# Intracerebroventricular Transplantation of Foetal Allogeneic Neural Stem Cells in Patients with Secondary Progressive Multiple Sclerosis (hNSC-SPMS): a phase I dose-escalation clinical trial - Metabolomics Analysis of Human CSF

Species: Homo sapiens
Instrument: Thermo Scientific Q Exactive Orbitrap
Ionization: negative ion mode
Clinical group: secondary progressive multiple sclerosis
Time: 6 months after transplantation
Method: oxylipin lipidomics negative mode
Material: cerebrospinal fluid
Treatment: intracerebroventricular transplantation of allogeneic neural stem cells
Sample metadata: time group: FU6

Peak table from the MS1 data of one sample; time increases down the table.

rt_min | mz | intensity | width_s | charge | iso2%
4.74 | 509.101 | 2.9e4 | 3 | - | -
4.75 | 305.216 | 5.1e4 | 5 | - | -
4.76 | 559.039 | 3.0e4 | 3 | 1 | -
4.76 | 451.023 | 2.5e4 | 2 | - | -
4.77 | 271.228 | 1.4e5 | 3 | 1 | -
4.77 | 331.213 | 3.1e4 | 2 | - | -
4.77 | 116.920 | 2.6e4 | 17 | - | -
4.78 | 659.118 | 1.9e5 | 2 | 1 | 36
4.78 | 525.041 | 1.1e5 | 2 | 1 | 29
4.78 | 649.089 | 8.2e4 | 2 | 1 | 62
4.78 | 521.083 | 4.7e4 | 3 | 1 | -
4.78 | 434.991 | 3.6e4 | 3 | - | -
4.78 | 595.102 | 3.3e4 | 2 | - | -
4.78 | 571.047 | 2.9e4 | 2 | 1 | -
4.78 | 561.018 | 2.5e4 | 1 | - | -
4.78 | 703.145 | 2.2e4 | 2 | - | -
4.78 | 613.113 | 3.1e4 | 1 | - | -
4.78 | 583.029 | 3.0e4 | 2 | - | -
4.78 | 583.140 | 2.3e4 | 7 | - | -
4.79 | 339.291 | 1.0e5 | 2 | - | -
4.79 | 743.140 | 4.1e4 | 2 | - | -
4.79 | 471.081 | 3.6e4 | 1 | - | -
4.79 | 745.139 | 2.4e4 | 2 | - | -
4.79 | 493.124 | 2.1e5 | 2 | 1 | 21
4.79 | 685.116 | 1.1e5 | 2 | 1 | 46
4.79 | 443.063 | 8.1e4 | 2 | 1 | -
4.79 | 477.075 | 6.9e4 | 1 | - | -
4.79 | 333.049 | 4.3e4 | 2 | - | -
4.79 | 417.071 | 4.0e4 | 2 | - | -
4.79 | 314.042 | 4.0e4 | 1 | - | -
4.79 | 395.244 | 3.1e4 | 1 | - | -
4.79 | 569.444 | 2.3e4 | 1 | - | -
4.80 | 331.053 | 3.4e5 | 2 | - | -
4.80 | 407.086 | 2.2e5 | 2 | 1 | -
4.80 | 315.039 | 3.7e4 | 2 | - | -
4.80 | 729.179 | 3.3e4 | 19 | - | -
4.81 | 313.042 | 2.4e5 | 3 | - | -
4.81 | 671.417 | 9.5e4 | 2 | - | -
4.81 | 387.061 | 8.1e4 | 2 | - | -
4.81 | 635.426 | 6.7e4 | 2 | - | -
4.81 | 356.187 | 6.6e4 | 1 | - | -
4.81 | 613.076 | 2.3e5 | 3 | - | -
4.81 | 614.076 | 1.5e5 | 2 | - | -
4.81 | 433.012 | 1.4e5 | 1 | - | -
4.81 | 527.020 | 1.2e5 | 1 | - | -
4.82 | 164.817 | 3.5e5 | 3 | - | -
4.82 | 505.052 | 1.2e5 | 7 | - | -
4.82 | 565.163 | 1.1e5 | 2 | - | -
4.82 | 169.034 | 2.2e5 | 3 | - | -
4.82 | 284.085 | 2.0e5 | 2 | - | -
4.82 | 192.981 | 1.8e5 | 3 | - | -
4.82 | 422.190 | 1.7e5 | 15 | - | -
4.82 | 223.676 | 1.3e5 | 3 | - | -
4.82 | 207.087 | 1.2e5 | 3 | - | -
4.83 | 551.148 | 3.5e5 | 3 | 1 | -
4.83 | 150.988 | 3.3e5 | 3 | - | -
4.83 | 135.047 | 3.1e5 | 3 | - | -
4.83 | 540.331 | 2.3e5 | 2 | - | -
4.83 | 118.961 | 2.3e5 | 2 | - | -
4.83 | 137.026 | 1.7e5 | 3 | - | -
4.83 | 287.062 | 1.6e5 | 3 | - | -
4.83 | 242.039 | 1.5e5 | 3 | - | -
4.83 | 147.029 | 1.5e5 | 3 | - | -
4.83 | 227.004 | 1.4e5 | 4 | - | -
4.83 | 225.757 | 1.3e5 | 2 | - | -
4.83 | 212.046 | 1.0e5 | 3 | - | -
4.83 | 286.065 | 2.3e5 | 2 | - | -
4.83 | 431.032 | 2.1e5 | 3 | - | -
4.83 | 103.039 | 1.9e5 | 26 | - | -
4.83 | 221.049 | 1.8e5 | 3 | - | -
4.83 | 158.978 | 1.5e5 | 3 | - | -
4.83 | 307.035 | 1.4e5 | 3 | - | -
4.83 | 299.051 | 1.2e5 | 4 | - | -
4.83 | 561.041 | 1.1e5 | 4 | - | -
4.83 | 222.317 | 9.0e4 | 3 | - | -
4.83 | 173.081 | 8.7e4 | 3 | - | -
4.84 | 271.013 | 2.9e5 | 2 | - | -
4.84 | 357.014 | 2.4e5 | 4 | - | -
4.84 | 243.035 | 1.7e5 | 3 | - | -
4.84 | 502.088 | 1.6e5 | 3 | - | -
4.84 | 155.081 | 1.0e5 | 4 | - | -
4.84 | 389.058 | 9.6e4 | 2 | - | -
4.84 | 377.039 | 2.9e5 | 2 | - | -
4.84 | 347.011 | 2.5e5 | 2 | - | -
4.84 | 282.995 | 1.9e5 | 3 | - | -
4.84 | 555.126 | 1.6e5 | 1 | - | -
4.84 | 511.234 | 1.6e5 | 3 | - | -
4.84 | 436.083 | 1.2e5 | 4 | - | -
4.85 | 225.377 | 1.2e5 | 3 | - | -
4.86 | 185.118 | 7.1e4 | 2 | - | -
4.86 | 447.333 | 5.7e4 | 2 | - | -
4.86 | 599.060 | 5.0e4 | 3 | - | -
4.86 | 337.206 | 3.3e5 | 3 | 1 | -
4.86 | 300.043 | 1.3e5 | 4 | - | -
4.86 | 257.175 | 7.3e4 | 3 | - | -
4.86 | 614.077 | 6.8e4 | 2 | - | -
4.86 | 115.039 | 6.7e4 | 25 | - | -
4.86 | 154.086 | 6.4e4 | 16 | - | -
4.86 | 443.349 | 4.9e4 | 2 | - | -
4.87 | 315.058 | 2.1e5 | 4 | - | -
4.87 | 423.074 | 1.8e5 | 3 | 1 | 44
4.87 | 137.026 | 8.0e4 | 3 | - | -
4.87 | 659.027 | 7.3e4 | 5 | - | -
4.87 | 593.454 | 7.1e4 | 3 | - | -
4.87 | 615.074 | 6.9e4 | 2 | - | -
4.87 | 506.052 | 5.8e4 | 2 | - | -
4.87 | 659.082 | 5.0e4 | 2 | - | -
4.87 | 311.202 | 4.2e4 | 8 | - | -
4.87 | 102.955 | 3.8e4 | 14 | - | -
4.87 | 239.161 | 5.5e4 | 2 | - | -
4.87 | 586.987 | 5.1e4 | 2 | - | -
4.87 | 437.079 | 4.5e4 | 4 | - | -
4.88 | 299.259 | 1.5e5 | 2 | - | -
4.88 | 398.327 | 9.8e4 | 2 | - | -
4.88 | 655.160 | 8.3e4 | 16 | 1 | -
4.88 | 414.323 | 6.7e4 | 3 | - | -
4.88 | 218.982 | 5.0e4 | 13 | - | -
4.88 | 399.331 | 4.8e4 | 1 | - | -
4.88 | 173.117 | 4.4e4 | 2 | - | -
4.88 | 565.163 | 4.0e4 | 2 | - | -
4.88 | 425.054 | 3.5e4 | 13 | - | -
4.88 | 559.038 | 2.7e4 | 4 | - | -
4.88 | 365.269 | 2.6e4 | 2 | - | -
4.88 | 176.082 | 2.6e4 | 7 | - | -
4.88 | 157.050 | 2.4e4 | 12 | - | -
4.88 | 127.039 | 2.3e4 | 3 | - | -
4.88 | 301.023 | 1.1e5 | 4 | - | -
4.88 | 143.045 | 5.2e4 | 24 | - | -
4.88 | 146.982 | 5.1e4 | 25 | - | -
4.88 | 249.149 | 4.8e4 | 3 | - | -
4.88 | 208.976 | 4.1e4 | 2 | - | -
4.88 | 169.086 | 3.1e4 | 7 | - | -
4.88 | 327.180 | 2.9e4 | 2 | - | -
4.88 | 283.228 | 2.4e4 | 2 | - | -
4.88 | 204.940 | 2.4e4 | 23 | - | -
4.89 | 226.006 | 1.6e5 | 3 | - | -
4.89 | 451.058 | 5.3e4 | 2 | - | -
4.89 | 512.237 | 2.9e4 | 24 | - | -
4.89 | 423.193 | 2.8e4 | 10 | - | -
4.90 | 483.041 | 1.2e5 | 2 | 1 | 59
4.90 | 239.443 | 5.6e4 | 3 | - | -
4.90 | 729.179 | 4.3e4 | 14 | - | -
4.90 | 475.175 | 3.3e4 | 4 | - | -
4.90 | 112.039 | 2.8e4 | 24 | - | -
4.90 | 183.011 | 2.4e4 | 6 | - | -
4.90 | 201.113 | 2.3e4 | 23 | - | -
4.90 | 407.187 | 1.8e5 | 6 | 1 | -
4.90 | 397.159 | 4.2e4 | 6 | - | -
4.90 | 257.212 | 3.2e4 | 4 | - | -
4.90 | 154.995 | 2.3e4 | 3 | - | -
4.91 | 141.066 | 3.6e4 | 24 | - | -
4.91 | 269.151 | 2.6e4 | 14 | - | -
4.92 | 597.081 | 1.7e5 | 2 | 1 | 35
4.92 | 566.347 | 8.6e4 | 3 | 1 | -
4.92 | 526.306 | 1.1e5 | 3 | 1 | -
4.92 | 369.301 | 6.2e4 | 3 | - | -
4.92 | 275.151 | 2.5e4 | 3 | - | -
4.93 | 467.123 | 5.2e4 | 4 | 1 | -
4.93 | 159.893 | 3.7e4 | 24 | - | -
4.94 | 307.195 | 1.8e5 | 3 | 1 | -
4.94 | 584.357 | 3.7e4 | 3 | - | -
4.94 | 445.317 | 3.7e4 | 3 | - | -
4.94 | 499.072 | 3.6e5 | 3 | 1 | 52
4.94 | 509.101 | 3.3e5 | 3 | 1 | 25
4.94 | 301.006 | 2.8e5 | 3 | - | -
4.94 | 645.066 | 2.4e5 | 2 | 1 | 38
4.94 | 419.051 | 2.2e5 | 3 | 1 | 15
4.94 | 381.232 | 1.8e5 | 3 | 1 | -
4.94 | 441.033 | 1.4e5 | 3 | 1 | 22
4.94 | 553.127 | 1.4e5 | 3 | 1 | 26
4.94 | 347.244 | 1.4e5 | 2 | 1 | -
4.94 | 343.053 | 1.4e5 | 3 | 1 | -
4.94 | 228.966 | 1.2e5 | 3 | - | -
4.94 | 608.319 | 1.0e5 | 3 | 1 | -
4.94 | 530.302 | 1.0e5 | 3 | 1 | 22
4.94 | 480.309 | 8.4e4 | 2 | - | -
4.94 | 523.062 | 6.8e4 | 3 | - | -
4.94 | 377.038 | 6.0e4 | 2 | - | -
4.94 | 271.013 | 6.0e4 | 3 | - | -
4.94 | 302.005 | 5.5e4 | 3 | - | -
4.94 | 491.090 | 4.6e4 | 3 | - | -
4.94 | 347.011 | 3.5e4 | 3 | - | -
4.94 | 567.143 | 3.4e4 | 3 | - | -
4.94 | 667.047 | 3.1e4 | 2 | - | -
4.94 | 337.215 | 3.1e4 | 3 | - | -
4.94 | 418.959 | 3.0e4 | 3 | - | -
4.94 | 526.091 | 2.9e4 | 2 | - | -
4.94 | 551.112 | 2.6e4 | 3 | - | -
4.94 | 525.060 | 2.2e4 | 3 | - | -
4.94 | 714.054 | 2.2e4 | 2 | - | -
4.94 | 446.161 | 2.2e4 | 3 | - | -
4.94 | 577.088 | 2.2e4 | 3 | - | -
4.95 | 635.037 | 8.5e4 | 2 | 1 | 73
4.95 | 509.009 | 6.5e4 | 2 | 1 | -
4.95 | 689.093 | 3.1e4 | 2 | - | -
4.95 | 409.136 | 2.8e4 | 3 | - | -
4.95 | 396.312 | 2.8e4 | 3 | - | -
4.95 | 503.066 | 2.8e4 | 3 | - | -
4.95 | 668.049 | 2.2e4 | 2 | - | -
4.95 | 583.029 | 7.6e4 | 3 | 1 | 42
